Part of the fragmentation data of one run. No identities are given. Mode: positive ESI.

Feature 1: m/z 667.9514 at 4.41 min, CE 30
102.092	999,
202.108	302,
123.117	252,
396.818	188

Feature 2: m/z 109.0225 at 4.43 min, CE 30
87.004	999,
77.999	340,
42.034	201,
86.007	97,
96.010	48,
77.001	40,
68.994	21

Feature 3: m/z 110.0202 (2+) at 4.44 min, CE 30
87.004	999,
98.512	529,
89.507	504,
77.999	441,
110.020	417,
113.964	249,
131.974	146,
154.991	83,
88.004	76,
99.512	74,
87.506	56,
99.014	42,
90.008	40,
118.528	38,
86.007	34,
68.993	34,
98.015	27,
96.010	23

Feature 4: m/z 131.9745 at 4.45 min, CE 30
86.097	999,
88.004	175,
111.021	71,
89.002	57,
97.009	46,
42.034	44,
69.070	29,
44.050	29,
53.928	24,
85.872	23,
80.062	22,
116.925	22

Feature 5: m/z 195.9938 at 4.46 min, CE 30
153.078	999,
126.972	243,
89.060	170,
45.034	164

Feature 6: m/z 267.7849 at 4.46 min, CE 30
202.109	999,
198.059	894,
146.986	658

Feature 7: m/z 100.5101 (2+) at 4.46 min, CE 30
59.061	999,
79.018	190,
60.045	153,
70.013	109,
90.526	87,
109.644	74,
183.885	69,
190.502	68,
55.691	68

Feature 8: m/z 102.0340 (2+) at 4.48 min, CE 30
79.018	999,
90.526	684,
102.034	468,
70.013	291,
56.965	286,
81.521	242,
88.023	233,
67.510	142,
59.060	139,
99.531	130,
111.039	75,
110.542	71,
85.029	66,
122.547	60,
60.045	55,
58.505	55,
91.028	53,
99.034	45

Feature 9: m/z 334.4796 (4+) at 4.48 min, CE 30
202.108	999,
1304.587	775,
1129.437	706,
416.001	597

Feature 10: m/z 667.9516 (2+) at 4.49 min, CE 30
1194.596	999,
400.568	940,
731.854	928,
426.952	915,
138.956	913,
802.938	880,
939.876	873,
448.983	868,
151.347	863,
202.112	857,
692.077	855,
166.161	849,
165.318	838,
1075.171	831,
831.309	827,
565.961	818,
567.826	808,
1026.551	806

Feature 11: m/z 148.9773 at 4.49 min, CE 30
121.029	999,
126.973	426,
108.044	246,
121.039	221,
67.935	182,
110.986	128,
117.040	127

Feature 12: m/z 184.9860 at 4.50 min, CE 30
117.980	999,
71.112	256,
45.107	241,
56.534	227,
97.504	215,
69.762	213,
79.655	203

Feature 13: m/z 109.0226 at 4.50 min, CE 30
87.004	999,
77.999	366,
42.034	189,
86.007	94,
96.009	39,
77.001	37

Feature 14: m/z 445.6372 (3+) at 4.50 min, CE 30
202.108	999,
151.113	770,
989.955	730,
559.789	667,
155.391	638

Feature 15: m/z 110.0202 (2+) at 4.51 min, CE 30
87.004	999,
98.512	573,
89.507	570,
110.020	458,
77.999	449,
113.964	250,
131.974	155,
154.991	93,
99.512	87,
88.004	70,
87.506	57,
99.014	43,
90.008	43,
118.528	41,
68.993	39,
86.007	36,
98.014	31,
78.500	25

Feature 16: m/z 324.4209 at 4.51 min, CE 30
202.108	999,
171.149	287,
193.140	280,
180.950	249

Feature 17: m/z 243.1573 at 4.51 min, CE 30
243.157	999,
69.637	105,
62.966	98,
217.727	92,
59.405	87,
199.764	85

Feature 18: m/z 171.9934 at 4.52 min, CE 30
46.065	999,
131.930	925,
89.071	848,
148.978	740,
72.045	732,
149.941	661,
130.967	507,
90.903	321,
89.940	254

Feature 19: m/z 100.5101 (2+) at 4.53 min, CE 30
59.060	999,
79.018	315,
90.526	124,
70.013	84,
112.445	79,
88.023	75,
114.853	73,
63.110	67,
195.747	65,
49.510	64

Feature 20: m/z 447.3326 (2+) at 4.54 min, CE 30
140.144	999,
615.389	360,
128.676	279,
213.290	244,
119.636	243,
105.540	225,
228.514	225

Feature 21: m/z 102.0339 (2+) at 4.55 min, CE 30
79.018	999,
90.526	667,
102.034	494,
70.013	283,
56.965	269,
81.521	250,
88.023	239,
59.060	138,
67.510	127,
99.531	120,
111.039	75,
122.547	65,
110.542	55,
58.505	54,
85.029	48,
60.044	46,
91.028	44,
99.034	41

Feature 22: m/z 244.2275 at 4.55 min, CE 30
244.228	999,
69.070	415,
57.300	266,
241.493	263,
68.685	253,
116.610	253

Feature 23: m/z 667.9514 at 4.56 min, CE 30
102.092	999,
202.108	343,
480.274	282,
95.963	269,
374.071	263,
351.141	221

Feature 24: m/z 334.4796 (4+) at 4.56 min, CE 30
202.107	999,
937.599	503,
143.095	451,
156.885	415,
149.208	410,
178.448	407

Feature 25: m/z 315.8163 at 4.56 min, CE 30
202.109	999,
193.139	599,
185.820	490

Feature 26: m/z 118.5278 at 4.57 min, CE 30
72.081	999,
59.073	156,
58.065	83,
55.054	41

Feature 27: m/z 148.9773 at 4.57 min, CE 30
121.028	999,
126.972	447,
108.044	189,
72.929	127,
41.062	119

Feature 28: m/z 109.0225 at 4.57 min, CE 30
87.004	999,
77.999	393,
42.034	212,
86.006	91,
96.010	40,
77.001	36

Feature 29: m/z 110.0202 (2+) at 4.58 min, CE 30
87.004	999,
98.512	560,
89.507	517,
77.999	443,
110.020	415,
113.964	269,
131.974	147,
154.990	79,
88.004	76,
99.512	71,
87.505	54,
99.014	46,
68.993	35,
86.006	35,
90.008	33,
98.014	30,
118.528	28,
78.500	22

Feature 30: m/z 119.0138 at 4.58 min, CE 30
72.081	999,
59.073	190,
58.065	60,
88.922	42

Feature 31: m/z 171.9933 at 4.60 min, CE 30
46.065	999,
89.071	997,
72.045	971,
131.930	929,
148.978	906,
149.941	833,
130.967	682,
107.951	317

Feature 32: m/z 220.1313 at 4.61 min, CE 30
220.133	999,
58.901	590,
164.968	456,
170.973	441

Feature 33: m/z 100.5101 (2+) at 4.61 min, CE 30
59.061	999,
79.018	249,
60.045	107,
56.965	68,
70.013	67,
156.146	61,
67.976	61,
46.919	59,
68.528	57,
167.273	56,
47.152	53

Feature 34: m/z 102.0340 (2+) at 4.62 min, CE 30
79.018	999,
70.013	370,
90.526	284,
88.023	258,
56.965	199,
67.510	124,
81.521	101,
58.505	97,
59.061	80,
99.531	69,
102.034	65,
61.007	47,
79.520	46,
85.029	35,
76.516	28,
60.045	26,
91.028	23

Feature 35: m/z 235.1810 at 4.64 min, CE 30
86.097	999,
235.180	66

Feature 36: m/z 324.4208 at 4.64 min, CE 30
202.108	999,
193.139	403,
284.683	296,
317.881	294,
234.235	252

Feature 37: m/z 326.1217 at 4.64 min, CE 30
326.121	999,
184.523	293,
293.078	273,
104.758	264,
60.374	254,
71.273	251,
93.865	246,
96.450	218,
105.328	213

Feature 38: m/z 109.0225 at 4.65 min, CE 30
87.004	999,
77.999	395,
42.034	224,
86.007	104,
77.001	41,
96.010	38

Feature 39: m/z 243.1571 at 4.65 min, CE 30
243.157	999,
58.065	86,
225.343	71,
104.655	61,
91.531	60,
215.879	59,
66.853	56

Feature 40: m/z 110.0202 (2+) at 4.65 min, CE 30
87.004	999,
98.512	559,
89.507	537,
77.999	458,
110.020	418,
113.964	262,
131.974	143,
154.990	82,
99.512	75,
88.004	68,
87.506	54,
99.014	48,
90.008	37,
68.993	36,
118.528	35,
86.007	32,
98.014	24,
78.500	23

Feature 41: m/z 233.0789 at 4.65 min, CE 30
233.081	999,
72.696	880,
97.293	817,
135.741	773,
58.163	764,
138.228	761,
141.289	701,
82.730	688

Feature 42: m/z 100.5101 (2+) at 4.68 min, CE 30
59.061	999,
79.018	300,
60.045	151,
90.526	144,
56.965	77,
54.339	69,
89.553	66,
58.922	66,
115.077	65

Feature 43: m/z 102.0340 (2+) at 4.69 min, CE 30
79.018	999,
70.013	388,
90.526	324,
88.023	232,
56.965	215,
81.521	147,
59.061	114,
67.510	114,
58.505	83,
102.034	70,
99.531	59,
61.007	49,
76.515	38,
85.029	35,
60.045	27,
99.034	22,
79.520	21

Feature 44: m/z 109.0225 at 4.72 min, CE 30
87.004	999,
77.999	364,
42.034	192,
86.006	94,
96.009	41,
77.001	40,
68.993	20

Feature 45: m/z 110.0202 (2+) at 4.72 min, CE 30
87.004	999,
98.512	559,
89.507	524,
77.999	460,
110.020	394,
113.964	263,
131.974	146,
154.991	76,
88.004	70,
99.512	65,
87.505	47,
99.014	44,
86.007	40,
90.008	39,
68.993	34,
118.528	27,
96.010	26,
98.014	26

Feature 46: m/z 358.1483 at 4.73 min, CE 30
358.149	999,
156.542	180,
108.676	158

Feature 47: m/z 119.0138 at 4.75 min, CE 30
72.081	999,
59.073	208,
58.065	109,
73.084	57

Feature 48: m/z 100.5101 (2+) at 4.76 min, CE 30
59.060	999,
79.018	179,
60.045	87,
88.844	56,
85.454	53,
125.066	51,
47.963	49

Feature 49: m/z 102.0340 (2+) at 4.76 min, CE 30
79.018	999,
70.013	521,
90.526	354,
56.965	247,
88.023	245,
81.521	167,
59.061	119,
67.510	97,
58.505	84,
102.034	79,
61.007	79,
99.531	53,
79.520	48,
85.028	44,
76.515	33,
60.045	32,
49.500	26,
91.028	22

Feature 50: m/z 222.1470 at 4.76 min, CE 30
163.039	999,
58.065	828,
119.050	560,
222.149	552,
178.122	543,
163.075	457,
149.006	399,
76.878	392,
138.835	362,
148.988	321

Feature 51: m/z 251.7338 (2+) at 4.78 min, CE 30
195.671	999,
390.335	399,
57.070	388,
373.308	276,
196.172	242,
159.127	191,
193.088	95,
391.338	94,
58.065	85,
284.905	80,
251.734	72,
59.049	56,
123.117	53,
277.215	51,
178.991	50,
374.311	50,
317.247	42,
140.144	42

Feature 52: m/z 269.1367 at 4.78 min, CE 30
269.137	999,
255.023	167,
168.832	152,
64.874	129

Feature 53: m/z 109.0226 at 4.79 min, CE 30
87.004	999,
77.999	362,
42.034	201,
86.007	96,
96.009	38,
77.001	34

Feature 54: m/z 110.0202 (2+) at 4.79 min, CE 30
87.004	999,
98.512	568,
89.507	501,
77.999	448,
110.020	429,
113.964	260,
131.974	142,
154.990	78,
99.512	78,
88.004	61,
87.506	53,
99.014	42,
90.008	38,
86.007	34,
68.993	34,
118.528	26,
96.009	24,
78.500	24

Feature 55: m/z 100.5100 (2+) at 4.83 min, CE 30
59.060	999,
79.018	250,
60.044	122,
90.526	77,
185.994	67,
72.081	61,
58.505	56,
123.586	55,
117.334	53,
198.519	53

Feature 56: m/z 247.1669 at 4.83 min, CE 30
124.087	999,
51.024	145,
106.087	120,
112.095	119

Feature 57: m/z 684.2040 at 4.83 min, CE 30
359.031	999,
73.047	360,
239.097	334,
625.453	300,
91.058	295,
293.993	295,
628.972	288,
355.069	262,
225.042	252,
98.126	244,
220.260	244,
513.950	235,
96.960	235

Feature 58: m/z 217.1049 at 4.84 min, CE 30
217.105	999,
99.343	199,
53.688	183,
66.547	177

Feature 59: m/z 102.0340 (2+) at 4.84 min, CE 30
79.018	999,
70.013	383,
90.526	331,
88.023	224,
56.965	208,
67.510	146,
81.521	145,
59.061	139,
102.034	107,
58.505	81,
99.531	75,
61.007	50,
79.520	41,
85.029	39,
60.045	32,
49.499	22,
76.515	22

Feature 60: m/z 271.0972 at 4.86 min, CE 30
271.097	999,
62.060	124,
57.070	73,
230.141	72,
162.001	60

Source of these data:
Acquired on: Thermo Orbitrap Exploris 120
Strain: isolate D73
Material: sterilized milk culture
Method: positive ion mode
Group: psychrophile
Treatment: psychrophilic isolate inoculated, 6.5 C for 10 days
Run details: chromatography: Reversed phase; ACQUITY UPLC HSS T3 (150 x 2.1mm,1.8um)
Data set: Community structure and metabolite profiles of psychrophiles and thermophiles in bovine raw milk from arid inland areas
